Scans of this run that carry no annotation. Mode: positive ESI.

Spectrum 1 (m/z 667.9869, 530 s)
dominant [> 30 %]	665.503 / 325.203 / 365.142
intermediate [10–30 %]	664.483 / 665.407 / 389.262 / 447.292 / 157.099 / 425.349

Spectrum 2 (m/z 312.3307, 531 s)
dominant [> 30 %]	312.331 / 149.062
intermediate [10–30 %]	105.035
minor [≤ 10 %]	88.077 / 310.313 / 150.065 / 147.076

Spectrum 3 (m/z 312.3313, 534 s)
dominant [> 30 %]	149.062 / 312.331 / 105.036
intermediate [10–30 %]	135.081 / 139.990 / 116.974
minor [≤ 10 %]	175.148 / 88.076 / 150.062 / 118.969

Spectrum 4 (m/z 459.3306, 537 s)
dominant [> 30 %]	459.330
intermediate [10–30 %]	411.368
minor [≤ 10 %]	439.362 / 457.363 / 301.218 / 189.168 / 137.133 / 457.316 / 175.153 / 121.102

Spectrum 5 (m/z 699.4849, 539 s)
dominant [> 30 %]	699.485
minor [≤ 10 %]	117.090 / 697.473 / 505.343 / 621.430 / 447.293 / 696.482 / 389.252 / 401.237 / 337.105

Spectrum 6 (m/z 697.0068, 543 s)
dominant [> 30 %]	384.332 / 401.357
intermediate [10–30 %]	665.607 / 355.297
minor [≤ 10 %]	385.334 / 695.476 / 693.487 / 131.087 / 367.303 / 389.251

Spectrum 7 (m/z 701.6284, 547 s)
dominant [> 30 %]	699.485 / 384.331 / 699.985 / 401.357 / 698.473 / 698.980 / 665.604 / 385.335
intermediate [10–30 %]	666.608 / 402.368

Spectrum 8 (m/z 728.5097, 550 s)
dominant [> 30 %]	728.505
minor [≤ 10 %]	725.843 / 726.176 / 725.508 / 724.978 / 117.093 / 726.512 / 447.300 / 726.845 / 389.256

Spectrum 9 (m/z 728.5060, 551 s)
dominant [> 30 %]	728.505
minor [≤ 10 %]	725.503 / 725.845 / 726.170 / 726.512 / 724.984 / 447.298 / 389.253 / 563.380 / 117.095

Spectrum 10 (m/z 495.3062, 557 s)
dominant [> 30 %]	495.306
intermediate [10–30 %]	494.573
minor [≤ 10 %]	495.567

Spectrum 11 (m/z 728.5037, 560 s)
dominant [> 30 %]	728.506 / 725.506 / 725.835
intermediate [10–30 %]	726.175 / 726.507 / 568.500
minor [≤ 10 %]	337.111 / 725.424 / 447.300 / 550.494

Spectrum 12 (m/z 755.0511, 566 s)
dominant [> 30 %]	447.294 / 175.136 / 621.430 / 186.124 / 505.340 / 563.388 / 117.093 / 751.536 / 738.515 / 389.249

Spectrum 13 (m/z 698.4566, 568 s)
dominant [> 30 %]	698.456
minor [≤ 10 %]	695.550 / 696.550 / 384.334 / 695.488 / 675.458 / 401.358 / 171.141 / 282.282

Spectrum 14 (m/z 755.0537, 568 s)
dominant [> 30 %]	753.546 / 337.112 / 117.091 / 752.536 / 679.466 / 751.523 / 157.104 / 621.431 / 505.328 / 175.136

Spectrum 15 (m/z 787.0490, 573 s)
dominant [> 30 %]	787.049
minor [≤ 10 %]	175.134 / 785.536 / 783.597 / 389.256 / 186.125 / 447.305 / 445.236 / 233.182 / 429.290

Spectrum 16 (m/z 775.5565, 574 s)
dominant [> 30 %]	117.093 / 447.298 / 505.341 / 389.255 / 563.380 / 621.423 / 175.134 / 679.467 / 737.507 / 233.177

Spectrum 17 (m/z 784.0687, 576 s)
dominant [> 30 %]	505.344 / 117.091 / 175.133 / 389.257 / 621.433 / 157.126 / 563.381 / 447.294 / 233.176 / 679.465

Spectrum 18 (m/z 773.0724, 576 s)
dominant [> 30 %]	447.296 / 505.339 / 563.383 / 117.092 / 389.255 / 175.134 / 621.427 / 679.468 / 157.105 / 737.510

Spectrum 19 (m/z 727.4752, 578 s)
dominant [> 30 %]	727.477
intermediate [10–30 %]	725.843 / 725.500
minor [≤ 10 %]	157.125 / 233.176 / 108.084 / 87.046 / 475.291 / 203.131 / 159.142

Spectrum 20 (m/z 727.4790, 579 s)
dominant [> 30 %]	727.477 / 725.503
intermediate [10–30 %]	725.836 / 725.451 / 115.078
minor [≤ 10 %]	117.093 / 175.135 / 725.569 / 137.107 / 157.124

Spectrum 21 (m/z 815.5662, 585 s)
dominant [> 30 %]	815.569
minor [≤ 10 %]	117.093 / 505.341 / 563.383 / 175.135 / 679.463 / 233.178 / 525.355 / 447.301 / 337.110

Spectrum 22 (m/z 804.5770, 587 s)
dominant [> 30 %]	447.295 / 389.255 / 117.092 / 505.341 / 621.424 / 563.383 / 737.505 / 175.133 / 679.462 / 233.176

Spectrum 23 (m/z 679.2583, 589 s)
dominant [> 30 %]	365.139 / 337.108
intermediate [10–30 %]	366.141
minor [≤ 10 %]	338.111 / 677.420 / 677.483 / 243.099 / 339.115 / 367.134

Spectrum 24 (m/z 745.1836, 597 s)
dominant [> 30 %]	745.185
intermediate [10–30 %]	262.255
minor [≤ 10 %]	263.255 / 737.490 / 544.515 / 87.048 / 409.261 / 438.795 / 117.094 / 545.512

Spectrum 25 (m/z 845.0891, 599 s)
dominant [> 30 %]	845.089
minor [≤ 10 %]	843.585 / 563.382 / 621.426 / 447.292 / 737.513 / 679.466 / 233.176 / 505.336 / 795.545

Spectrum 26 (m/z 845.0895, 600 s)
dominant [> 30 %]	845.091
minor [≤ 10 %]	843.579 / 447.297 / 679.461 / 563.376 / 117.093 / 621.421 / 737.508 / 505.335 / 175.135

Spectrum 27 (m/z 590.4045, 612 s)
dominant [> 30 %]	590.405
minor [≤ 10 %]	505.330 / 249.065 / 175.136

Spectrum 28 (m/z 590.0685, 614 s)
dominant [> 30 %]	590.070
minor [≤ 10 %]	174.073 / 232.110 / 155.082 / 203.087 / 447.292 / 249.053 / 307.113 / 365.142 / 209.034

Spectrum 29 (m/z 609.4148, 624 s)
dominant [> 30 %]	609.416
minor [≤ 10 %]	203.094 / 563.386 / 409.772 / 251.069 / 505.351 / 175.135 / 174.071 / 307.105 / 423.196

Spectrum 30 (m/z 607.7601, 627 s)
dominant [> 30 %]	232.116 / 174.072 / 203.096 / 261.134 / 155.080 / 389.262 / 447.295 / 365.152 / 505.340 / 108.089

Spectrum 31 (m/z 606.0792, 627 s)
dominant [> 30 %]	447.295 / 174.073 / 438.293 / 438.791 / 203.094 / 505.339 / 467.312 / 261.137 / 117.092 / 351.232

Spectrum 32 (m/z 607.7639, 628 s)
dominant [> 30 %]	232.112 / 174.071 / 447.298 / 409.275 / 389.251 / 380.246 / 155.080 / 203.095 / 563.380 / 115.072

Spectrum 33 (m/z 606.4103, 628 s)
dominant [> 30 %]	447.296 / 174.070 / 409.774 / 117.090 / 155.079 / 203.092 / 365.152 / 389.251 / 262.132 / 496.337

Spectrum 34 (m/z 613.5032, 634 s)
dominant [> 30 %]	613.505 / 610.081
intermediate [10–30 %]	610.418 / 117.091 / 157.125 / 175.135 / 108.088 / 563.381 / 609.741 / 505.336

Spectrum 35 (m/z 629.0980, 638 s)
dominant [> 30 %]	629.098
minor [≤ 10 %]	467.316 / 505.343 / 389.255 / 447.293 / 203.095 / 563.379 / 409.270 / 496.329 / 313.208

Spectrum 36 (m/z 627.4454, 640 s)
dominant [> 30 %]	624.038
intermediate [10–30 %]	625.044 / 174.073 / 261.136 / 117.091 / 505.336 / 447.295 / 621.420 / 563.377
minor [≤ 10 %]	409.269

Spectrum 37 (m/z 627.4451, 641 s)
dominant [> 30 %]	624.039
intermediate [10–30 %]	625.045 / 203.093 / 563.380 / 447.294 / 380.252 / 117.092 / 621.424 / 174.074 / 331.212

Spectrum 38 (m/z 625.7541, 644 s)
dominant [> 30 %]	623.036 / 622.032
intermediate [10–30 %]	624.036 / 540.010
minor [≤ 10 %]	477.993 / 541.012 / 558.021 / 475.996 / 413.979 / 393.974

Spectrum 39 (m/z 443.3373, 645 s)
dominant [> 30 %]	443.339
minor [≤ 10 %]	441.322 / 399.241

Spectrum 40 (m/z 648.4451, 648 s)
dominant [> 30 %]	648.446 / 337.106
minor [≤ 10 %]	338.111 / 447.294 / 351.223 / 621.430 / 563.384 / 174.075 / 505.337 / 564.381

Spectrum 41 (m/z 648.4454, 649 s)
dominant [> 30 %]	648.446
intermediate [10–30 %]	337.107
minor [≤ 10 %]	505.332 / 621.422 / 409.271 / 438.281 / 563.380 / 389.253 / 175.134 / 338.110

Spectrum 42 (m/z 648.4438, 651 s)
dominant [> 30 %]	648.443
intermediate [10–30 %]	337.107
minor [≤ 10 %]	409.271 / 338.109 / 447.298 / 505.344 / 621.424 / 563.377 / 438.287 / 380.250

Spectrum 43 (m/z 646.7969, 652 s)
dominant [> 30 %]	337.106 / 447.297 / 621.419 / 409.268 / 389.253 / 563.382 / 505.338 / 409.771 / 380.252 / 438.288

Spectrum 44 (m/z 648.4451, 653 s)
dominant [> 30 %]	648.445
intermediate [10–30 %]	337.107
minor [≤ 10 %]	447.298 / 505.339 / 621.420 / 438.287 / 467.309 / 409.266 / 563.379 / 389.258

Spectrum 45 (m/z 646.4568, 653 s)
dominant [> 30 %]	447.296 / 337.107 / 438.290 / 505.338 / 389.251 / 409.271 / 380.246 / 621.420 / 563.376 / 117.091

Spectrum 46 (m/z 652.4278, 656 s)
dominant [> 30 %]	649.114 / 648.778 / 337.106 / 649.449
intermediate [10–30 %]	648.441 / 649.783 / 338.113
minor [≤ 10 %]	650.113 / 505.343 / 648.110

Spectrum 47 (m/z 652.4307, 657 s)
dominant [> 30 %]	649.113 / 337.106 / 648.776 / 649.447
intermediate [10–30 %]	338.107 / 648.443
minor [≤ 10 %]	649.785 / 117.092 / 650.114 / 339.115

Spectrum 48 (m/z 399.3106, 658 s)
dominant [> 30 %]	399.311
intermediate [10–30 %]	396.421 / 397.427
minor [≤ 10 %]	133.974 / 115.966

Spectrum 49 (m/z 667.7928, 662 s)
dominant [> 30 %]	667.791
minor [≤ 10 %]	438.288 / 621.416 / 563.374 / 409.273 / 232.112 / 439.299 / 365.135 / 467.306

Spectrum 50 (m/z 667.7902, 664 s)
dominant [> 30 %]	667.790
minor [≤ 10 %]	438.289 / 447.303 / 409.264 / 389.256 / 467.311 / 175.138 / 505.339 / 380.249 / 174.070

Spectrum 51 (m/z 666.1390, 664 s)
dominant [> 30 %]	563.382 / 505.334 / 663.470 / 438.289 / 447.296 / 409.273 / 438.794 / 409.770 / 203.093 / 313.200

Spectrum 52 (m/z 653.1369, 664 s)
dominant [> 30 %]	337.107
intermediate [10–30 %]	338.109 / 117.091
minor [≤ 10 %]	108.087 / 175.135 / 447.294 / 137.109 / 166.122 / 157.120 / 505.337

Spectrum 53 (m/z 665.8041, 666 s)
dominant [> 30 %]	447.294 / 467.310 / 409.269 / 438.291 / 505.340 / 389.251 / 409.773 / 438.796 / 621.417 / 563.379

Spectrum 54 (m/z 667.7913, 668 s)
dominant [> 30 %]	667.793
minor [≤ 10 %]	447.295 / 563.381 / 380.250 / 409.268 / 621.420 / 505.337 / 175.132 / 389.255 / 467.319

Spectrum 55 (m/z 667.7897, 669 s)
dominant [> 30 %]	667.792
minor [≤ 10 %]	467.312 / 447.297 / 389.254 / 505.337 / 621.422 / 380.248 / 409.268 / 496.332 / 563.380

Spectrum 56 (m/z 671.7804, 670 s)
dominant [> 30 %]	668.125 / 668.462 / 668.796
intermediate [10–30 %]	669.126 / 667.791
minor [≤ 10 %]	669.428 / 365.144 / 249.061 / 667.745 / 203.098

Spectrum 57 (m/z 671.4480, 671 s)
dominant [> 30 %]	668.127 / 667.793 / 668.457
intermediate [10–30 %]	668.795
minor [≤ 10 %]	669.127 / 667.455 / 669.459 / 668.043

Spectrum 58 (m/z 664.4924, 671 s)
dominant [> 30 %]	447.295 / 389.254 / 438.289 / 409.270 / 380.250 / 467.311 / 496.331 / 621.420 / 525.353 / 505.339

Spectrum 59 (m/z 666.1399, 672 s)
dominant [> 30 %]	438.288 / 380.245 / 505.340 / 447.293 / 621.416 / 389.251 / 117.090 / 496.331 / 409.270 / 351.224

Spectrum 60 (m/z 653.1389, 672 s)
dominant [> 30 %]	337.106
intermediate [10–30 %]	338.113 / 117.091 / 175.135 / 108.088 / 505.334 / 233.176
minor [≤ 10 %]	447.294 / 563.377 / 115.077

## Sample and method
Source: Homo sapiens
Mass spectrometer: maXis
Preparation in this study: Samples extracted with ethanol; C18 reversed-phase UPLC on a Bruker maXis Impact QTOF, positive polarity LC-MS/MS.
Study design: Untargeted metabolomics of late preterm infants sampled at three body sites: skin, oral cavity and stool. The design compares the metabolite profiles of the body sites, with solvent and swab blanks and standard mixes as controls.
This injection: clinical group: healthy late preterm infant; method: C18 RP-UPLC maXis Impact positive mode; material: skin swab
